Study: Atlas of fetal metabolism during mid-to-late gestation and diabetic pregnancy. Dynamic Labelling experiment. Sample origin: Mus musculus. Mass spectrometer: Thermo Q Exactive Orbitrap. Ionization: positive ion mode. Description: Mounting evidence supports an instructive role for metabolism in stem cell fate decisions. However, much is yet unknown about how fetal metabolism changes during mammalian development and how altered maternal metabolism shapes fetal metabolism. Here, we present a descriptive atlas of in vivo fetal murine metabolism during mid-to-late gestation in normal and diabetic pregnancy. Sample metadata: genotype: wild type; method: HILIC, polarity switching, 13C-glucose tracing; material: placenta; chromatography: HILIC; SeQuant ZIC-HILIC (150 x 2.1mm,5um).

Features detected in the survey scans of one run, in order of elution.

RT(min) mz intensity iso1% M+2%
5.67 132.0655 1.1e4 - -
5.67 124.0506 1.0e4 - -
5.67 135.1015 9.0e3 - -
5.67 100.0397 7.7e3 - -
5.67 288.1437 7.4e3 - -
5.67 135.0803 6.5e3 - -
5.67 145.0492 6.1e3 - -
5.72 192.1228 1.3e5 9 -
5.72 146.1174 3.8e4 - -
5.72 457.1895 3.7e4 23 -
5.72 227.1226 1.7e4 - -
5.78 206.1022 1.5e5 9 -
5.78 252.1144 5.9e4 - -
5.78 188.0916 4.0e4 - -
5.78 435.1987 2.7e4 - -
5.78 262.0681 2.5e4 - -
5.78 215.1388 2.3e4 - -
5.78 212.1215 2.2e4 - -
5.78 229.1293 1.2e4 - -
5.78 371.0227 1.1e4 - -
5.78 119.0850 1.1e4 - -
5.78 198.0428 7.6e3 - -
5.83 116.0763 1.5e5 - -
5.83 116.0648 1.1e5 14 -
5.83 116.0774 7.7e4 - -
5.83 117.0764 7.7e4 - -
5.83 116.0573 5.1e4 - -
5.83 218.1132 2.1e4 - -
5.83 113.1094 1.9e4 - -
5.83 378.1318 1.9e4 - -
5.83 371.1213 1.5e4 - -
5.83 125.0962 1.2e4 - -
5.83 215.0765 9.9e3 - -
5.83 151.0964 9.6e3 - -
5.88 327.1577 1.3e5 15 -
5.88 322.0541 1.2e5 - -
5.88 216.1226 9.6e4 - -
5.88 162.1121 8.9e4 - -
5.88 71.0691 8.3e4 - -
5.88 176.0915 4.9e4 - -
